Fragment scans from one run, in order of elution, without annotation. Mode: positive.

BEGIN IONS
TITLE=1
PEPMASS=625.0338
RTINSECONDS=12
393.9697 24
475.9925 26
477.9898 44
540.0062 110
558.0160 34
622.0287 999
623.0317 210
END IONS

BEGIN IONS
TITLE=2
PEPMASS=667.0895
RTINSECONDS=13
145.0507 55
163.0579 101
248.9641 34
308.9773 27
325.1122 48
326.0593 23
539.9987 23
558.0186 37
622.0287 999
623.0323 160
END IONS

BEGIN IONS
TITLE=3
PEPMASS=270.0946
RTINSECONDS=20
119.0348 24
136.0613 999
137.0470 39
137.0640 105
180.0639 28
270.0944 122
END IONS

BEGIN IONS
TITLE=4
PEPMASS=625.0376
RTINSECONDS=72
393.9705 28
455.9870 22
475.9946 24
477.9894 41
540.0060 117
558.0167 36
622.0286 999
623.0314 206
END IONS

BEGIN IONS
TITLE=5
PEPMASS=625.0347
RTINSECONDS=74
393.9697 27
455.9878 23
475.9937 25
477.9893 45
540.0063 119
558.0167 38
622.0290 999
623.0320 212
END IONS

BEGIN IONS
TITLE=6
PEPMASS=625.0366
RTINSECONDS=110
393.9706 30
455.9875 23
475.9940 22
477.9887 48
540.0062 121
558.0168 41
622.0291 999
623.0324 213
END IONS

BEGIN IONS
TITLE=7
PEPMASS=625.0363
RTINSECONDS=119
393.9707 29
455.9876 23
475.9937 28
477.9896 43
540.0059 119
558.0175 41
622.0284 999
623.0312 211
END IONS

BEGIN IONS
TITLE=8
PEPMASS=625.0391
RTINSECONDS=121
393.9701 24
455.9872 25
475.9932 23
477.9895 48
540.0063 116
558.0165 38
622.0287 999
623.0317 212
END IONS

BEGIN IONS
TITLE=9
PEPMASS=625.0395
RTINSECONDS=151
393.9712 30
455.9859 23
475.9932 26
477.9901 45
540.0063 122
558.0166 39
622.0288 999
623.0316 207
END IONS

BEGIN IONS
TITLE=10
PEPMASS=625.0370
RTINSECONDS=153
393.9712 25
455.9870 20
475.9934 24
477.9902 42
540.0056 118
558.0172 38
622.0284 999
623.0311 201
END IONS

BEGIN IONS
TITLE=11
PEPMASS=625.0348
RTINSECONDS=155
393.9700 27
455.9876 22
475.9931 28
477.9895 45
540.0056 125
558.0168 38
622.0291 999
623.0319 215
END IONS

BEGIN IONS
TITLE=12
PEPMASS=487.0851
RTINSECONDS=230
131.0496 45
179.0262 38
185.0429 210
324.0250 551
325.0321 331
326.0309 128
487.0825 999
END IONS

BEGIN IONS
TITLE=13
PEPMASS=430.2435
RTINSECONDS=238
84.0792 50
115.0368 106
123.0436 55
123.1154 182
159.0641 363
173.0785 41
176.0915 63
197.0803 41
209.0771 120
216.1237 999
217.1267 117
242.1352 97
271.0763 64
283.1149 78
303.0492 416
357.1479 46
430.2406 76
END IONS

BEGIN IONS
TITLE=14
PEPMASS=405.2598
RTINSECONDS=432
95.0862 28
113.0594 49
123.0804 108
136.0539 30
159.1194 41
167.0334 33
191.1031 28
221.1176 35
263.1568 28
293.1373 34
405.2615 999
END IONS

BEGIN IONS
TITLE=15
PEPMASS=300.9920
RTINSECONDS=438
108.0024 25
122.0067 42
138.9669 36
165.9780 999
166.9821 176
167.9744 74
183.9884 22
225.0502 23
267.0030 23
268.0133 61
300.9926 613
END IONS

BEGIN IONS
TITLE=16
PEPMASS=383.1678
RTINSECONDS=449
95.0851 409
105.0694 351
109.1004 946
119.0846 444
121.0621 843
123.0406 426
123.0785 999
124.0479 346
133.0636 364
149.0952 511
155.1058 457
181.0840 741
193.0828 586
195.0999 626
197.0811 724
209.0786 719
237.1081 919
253.1054 573
323.1491 346
END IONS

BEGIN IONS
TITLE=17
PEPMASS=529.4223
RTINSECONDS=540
95.0861 70
109.1024 89
113.0580 88
121.0614 75
123.0413 308
137.0577 221
137.0938 88
165.0519 103
179.0677 170
181.0838 131
193.0846 120
195.1000 70
197.0788 192
209.0798 195
211.0932 73
221.1195 90
223.0975 127
237.1115 172
251.1263 111
253.1039 92
255.1194 88
267.1201 202
271.1128 78
279.1220 84
283.1162 118
311.1451 87
341.1505 84
529.4235 999
END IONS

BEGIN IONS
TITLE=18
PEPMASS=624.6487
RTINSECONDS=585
312.3264 382
313.3297 84
393.9715 26
455.9870 22
475.9944 23
477.9893 47
540.0059 103
558.0169 36
622.0286 999
623.0312 180
END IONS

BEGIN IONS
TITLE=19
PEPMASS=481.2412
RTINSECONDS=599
109.1022 167
121.0629 195
123.0414 442
123.0790 305
137.0593 147
165.0531 140
177.0859 179
179.0672 263
181.0837 147
193.0848 245
195.0973 180
209.0788 272
221.1160 158
223.0932 299
224.1156 300
225.1222 151
235.1300 267
237.1107 338
251.1239 169
253.1019 181
267.1214 159
293.1367 138
295.1540 268
303.1495 152
422.2129 185
441.2997 138
479.2785 999
481.2372 277
END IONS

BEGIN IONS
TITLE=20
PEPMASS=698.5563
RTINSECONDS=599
123.0412 39
137.0556 25
181.0835 22
184.0730 302
197.0772 29
209.0788 26
237.1094 21
250.2530 73
256.2628 42
262.2531 999
263.2567 193
280.2631 138
281.2642 31
323.1435 21
500.4827 61
501.4904 23
502.4959 26
518.4930 140
519.4958 59
680.5466 74
681.5468 34
END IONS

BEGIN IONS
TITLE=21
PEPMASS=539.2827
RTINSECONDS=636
123.0410 382
123.0792 107
123.1165 108
137.0565 120
179.0690 149
179.1066 107
181.0836 338
193.0848 129
195.1000 150
197.0774 128
209.0785 221
223.0919 171
235.1288 131
237.1075 320
251.1227 133
265.1055 158
267.1216 128
279.1198 127
281.2922 109
282.2793 999
283.2826 235
293.1359 150
295.1133 155
295.1522 227
299.3047 301
335.1807 109
537.2956 120
539.2814 156
END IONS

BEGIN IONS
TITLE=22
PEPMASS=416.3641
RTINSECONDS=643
121.1008 37
122.0713 25
123.0809 64
135.0807 30
137.0577 24
137.0949 22
150.0674 173
151.0752 999
152.0802 167
163.1123 30
164.0822 35
177.0897 74
191.1064 190
192.1090 21
197.0776 21
205.1196 36
209.0789 20
416.3649 229
END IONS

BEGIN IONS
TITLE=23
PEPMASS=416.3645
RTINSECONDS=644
95.0861 42
97.0634 21
109.0642 30
109.1005 23
111.0431 32
113.0588 31
115.0762 20
119.0859 31
123.0412 45
123.0800 82
135.0806 28
137.0589 32
137.0954 41
149.0965 29
150.0670 216
151.0748 999
152.0799 153
153.0838 25
164.0813 34
165.0891 26
169.0863 34
177.0907 75
191.1058 264
192.1113 21
197.0771 22
205.1194 39
209.0777 55
416.3653 244
END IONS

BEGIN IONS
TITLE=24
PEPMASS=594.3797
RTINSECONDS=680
81.0701 26
95.0848 22
107.0842 22
109.1001 26
121.0998 27
135.1157 42
149.1321 20
167.9933 999
168.9964 89
169.9890 89
222.0397 24
295.1503 21
309.3259 55
310.3107 240
311.3128 44
327.3383 61
576.3687 190
577.3722 103
578.3708 38
594.3809 22
END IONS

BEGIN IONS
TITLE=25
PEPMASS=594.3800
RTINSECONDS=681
81.0700 37
95.0856 34
107.0856 29
109.1007 23
121.1007 24
135.1160 34
167.9933 999
168.9960 99
169.9895 73
222.0395 21
309.3277 30
310.3109 182
311.3140 36
327.3365 34
576.3694 150
577.3732 83
578.3717 28
END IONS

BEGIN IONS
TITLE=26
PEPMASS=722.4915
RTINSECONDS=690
383.3168 23
439.2031 160
440.2055 39
495.2662 840
496.2694 292
497.2722 54
551.3284 999
552.3314 371
553.3353 73
607.3911 942
608.3940 393
609.3975 85
663.4539 619
664.4561 289
665.4600 78
685.4335 193
686.4412 53
END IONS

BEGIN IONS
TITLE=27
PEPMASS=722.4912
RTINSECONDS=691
439.2039 138
440.2067 39
495.2660 806
496.2701 245
497.2727 46
551.3286 999
552.3315 372
553.3351 70
607.3911 936
608.3941 386
609.3977 77
663.4528 625
664.4570 308
665.4593 74
685.4355 153
686.4384 31
END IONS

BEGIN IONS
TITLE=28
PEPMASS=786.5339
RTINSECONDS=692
122.0975 77
123.0906 45
124.0863 999
125.0589 62
125.0897 69
209.0792 23
439.2046 37
495.2661 263
496.2721 100
551.3292 420
552.3317 169
553.3360 26
607.3902 397
608.3960 185
609.3992 40
663.4548 339
664.4566 145
665.4602 49
END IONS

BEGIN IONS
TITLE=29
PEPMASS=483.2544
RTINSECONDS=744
121.0619 324
123.0412 999
137.0564 301
153.0523 178
163.0736 250
165.0513 204
177.0880 155
179.0677 292
179.1039 179
181.0816 627
193.0829 377
195.1010 408
197.0794 453
209.0781 563
223.0944 306
235.1301 377
237.1095 732
251.0888 193
251.1244 210
253.1044 215
255.1188 183
267.1197 166
277.1400 205
293.1350 213
295.1506 329
481.2413 220
481.2735 205
483.2575 213
END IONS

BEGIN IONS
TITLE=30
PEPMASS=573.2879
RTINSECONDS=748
123.0415 999
137.0560 479
165.0498 204
179.0672 247
179.1037 162
181.0830 477
193.0846 152
195.0988 422
197.0785 650
209.0793 308
211.0928 205
217.1014 175
223.0925 275
235.1297 168
237.1092 429
251.1247 196
253.0999 201
283.1173 175
295.1514 212
297.1277 168
311.1445 379
323.1461 154
329.1582 533
341.1552 168
571.2714 292
571.4628 254
571.5021 350
573.2932 161
END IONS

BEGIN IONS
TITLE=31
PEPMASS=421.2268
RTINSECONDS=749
123.0421 678
146.9825 304
163.0748 171
177.0879 167
179.0673 269
181.0836 182
191.0681 373
191.1042 144
193.0827 398
195.0993 249
205.0843 159
221.0529 222
221.1137 179
223.0919 194
237.1086 474
249.1121 246
251.1261 254
277.1398 159
293.1368 266
307.1494 198
321.1424 238
333.2064 190
361.2409 149
363.1771 170
419.2066 211
419.2751 462
419.3127 361
421.2264 999
END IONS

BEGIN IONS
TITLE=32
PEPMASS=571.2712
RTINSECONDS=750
121.0609 204
123.0406 999
137.0564 411
153.0509 269
163.0716 200
179.0686 306
181.0836 644
193.0840 234
195.0992 381
197.0778 539
209.0779 614
211.0937 246
223.0935 249
237.1084 529
239.0884 240
251.1239 286
253.1035 319
255.1211 333
267.1188 279
283.1172 219
295.1154 258
295.1511 436
309.1678 254
311.1453 433
313.1601 344
323.1446 223
325.1628 301
329.1582 662
END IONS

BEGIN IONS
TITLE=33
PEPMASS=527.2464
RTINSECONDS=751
123.0416 999
137.0565 458
179.0673 239
181.0826 384
183.0638 211
191.0680 184
193.0850 326
195.0981 250
197.0780 426
209.0788 828
211.0933 273
223.0922 459
237.1095 340
239.0874 208
249.1112 252
251.1279 388
255.1185 342
265.1055 216
267.1196 389
279.1197 276
279.1549 192
281.1328 241
283.1158 359
295.1149 206
295.1515 309
297.1321 190
337.1604 201
525.2763 190
END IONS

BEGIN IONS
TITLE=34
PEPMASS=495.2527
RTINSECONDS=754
121.0609 234
123.0419 999
137.0566 281
163.0724 196
165.0510 159
177.0893 338
179.0655 197
181.0837 384
191.0667 249
193.0818 326
195.0989 219
197.0771 260
209.0807 524
211.0927 167
221.1128 189
235.1282 252
237.1099 615
249.1095 205
251.1267 393
253.1019 301
265.1041 177
267.1222 335
293.1358 226
293.1717 207
295.1537 215
309.1667 166
493.2390 310
495.2575 311
END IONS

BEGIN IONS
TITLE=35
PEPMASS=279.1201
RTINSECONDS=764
123.0388 68
123.0796 139
183.0424 54
191.0665 79
191.1059 100
193.0865 77
205.0815 117
220.1066 52
221.0800 67
221.1133 676
222.1174 100
223.0903 124
223.1277 102
231.0955 126
277.1046 161
277.1763 522
279.1216 999
END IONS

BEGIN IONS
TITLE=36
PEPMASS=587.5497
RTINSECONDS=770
121.0627 20
123.0416 95
137.0567 47
177.0896 20
179.0663 24
181.0821 53
193.0842 38
195.1005 20
197.0786 61
209.0782 54
211.0948 36
237.1090 47
251.1252 22
253.1036 22
253.1412 18
255.1184 29
265.1023 19
267.1202 21
283.1158 30
295.1517 22
297.1299 19
309.1687 28
311.1447 31
313.1595 21
325.1655 21
329.1571 74
585.4819 30
587.5493 999
END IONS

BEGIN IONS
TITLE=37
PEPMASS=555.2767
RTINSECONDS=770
121.0631 223
123.0413 999
137.0555 358
177.0885 242
179.0666 285
181.0831 343
193.0841 268
195.0982 409
197.0796 464
209.0786 466
211.0925 254
223.0950 179
235.1322 285
237.1092 605
239.1223 183
251.1258 353
253.1043 294
255.1180 190
267.1187 338
279.1192 184
293.1334 181
295.1168 256
295.1553 398
297.1291 216
309.1311 210
311.1478 429
323.1458 183
553.2922 281
END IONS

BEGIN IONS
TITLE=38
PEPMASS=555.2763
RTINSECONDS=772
123.0415 999
137.0570 410
153.0527 141
163.0718 142
179.0682 162
179.1055 163
181.0840 422
193.0834 207
195.0987 334
197.0789 339
209.0795 366
211.0935 237
221.1146 182
223.0940 252
235.1289 153
237.1095 457
251.1277 207
267.1182 202
281.1350 208
293.1345 155
295.1125 216
295.1494 240
307.1494 153
309.1308 231
311.1474 231
325.1642 163
553.2917 166
555.2747 170
END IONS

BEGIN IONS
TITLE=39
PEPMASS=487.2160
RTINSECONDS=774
121.0622 210
123.0421 775
137.0572 402
179.0667 253
179.1028 192
181.0832 464
193.0844 271
195.0984 214
197.0786 750
207.0993 142
209.0777 999
210.0804 217
211.0939 185
223.0928 225
237.1069 305
251.1272 140
253.1048 157
255.1234 235
265.1026 206
267.1206 178
271.1143 192
279.1619 164
281.1343 226
283.1144 231
295.1500 150
297.1340 239
325.1609 137
357.1588 185
END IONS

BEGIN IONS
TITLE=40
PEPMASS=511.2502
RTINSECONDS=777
121.0622 215
123.0416 999
137.0556 294
163.0735 211
177.0881 137
179.0690 234
179.1047 141
181.0828 322
191.0694 200
193.0838 554
195.0993 281
197.0790 405
207.1000 186
209.0787 580
221.1145 144
223.0960 278
235.1306 230
237.1087 631
251.0890 152
251.1218 329
253.1025 249
265.1052 201
267.1199 377
279.1198 140
283.1139 207
295.1506 269
325.1628 202
509.2511 418
END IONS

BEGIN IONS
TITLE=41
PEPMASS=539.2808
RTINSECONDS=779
123.0417 999
137.0566 351
163.0732 217
177.0867 238
179.0666 360
179.1040 272
181.0835 476
193.0819 539
195.0987 337
197.0772 376
209.0780 358
221.1130 291
223.0945 242
235.1292 267
237.1088 633
251.1264 386
253.1049 234
265.1048 248
267.1208 305
277.1359 237
279.1203 340
282.2793 326
283.1169 217
295.1151 588
295.1527 473
311.1440 326
537.2609 311
537.2836 327
END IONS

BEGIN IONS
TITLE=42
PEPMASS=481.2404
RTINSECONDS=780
121.0621 195
123.0413 999
137.0570 232
163.0734 195
177.0876 206
179.0676 468
179.1040 195
181.0837 534
193.0830 495
195.0984 422
209.0776 420
219.0982 244
221.1122 184
223.0907 250
235.0919 228
235.1310 393
237.1093 825
251.1264 310
253.1392 179
265.1056 224
267.1210 206
277.1373 244
279.1581 178
293.1345 349
295.1504 406
351.1768 309
479.2547 303
481.2427 410
END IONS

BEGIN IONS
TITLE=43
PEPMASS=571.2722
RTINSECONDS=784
123.0409 999
137.0570 412
179.0679 397
181.0826 443
193.0848 367
195.0992 385
197.0778 505
209.0786 415
211.0943 169
217.1028 246
221.1153 253
223.0948 292
237.1096 478
239.0866 169
251.1245 313
253.1049 213
255.1204 256
267.1208 180
271.1185 240
283.1145 174
295.1134 215
295.1502 291
311.1480 340
313.1645 198
323.1444 276
325.1645 178
329.1580 328
569.3024 207
END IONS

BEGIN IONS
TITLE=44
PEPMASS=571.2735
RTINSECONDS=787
123.0412 999
137.0564 682
165.0524 239
179.0687 458
181.0829 500
193.0827 330
195.0964 354
197.0794 589
207.0985 211
209.0767 649
211.0941 272
221.1124 243
223.0947 383
237.1090 584
251.1266 426
253.1048 390
255.1202 246
267.1205 285
281.1343 199
283.1158 273
295.1518 451
311.1469 412
323.1465 251
325.1586 357
327.1430 241
329.1614 269
341.1579 200
569.2943 231
END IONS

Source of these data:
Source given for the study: food metagenome
Instrument: maXis
Preparation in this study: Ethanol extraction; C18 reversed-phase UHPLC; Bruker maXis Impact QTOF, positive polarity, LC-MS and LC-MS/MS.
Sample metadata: method: C18 RP-UHPLC, maXis Impact, positive mode; food: Cashew (Anacardium occidentale); material: food; setting: Amazon food; extract: ethanol
Project: UrbanizationGradient Foods
Tags: food, amazon
Accession: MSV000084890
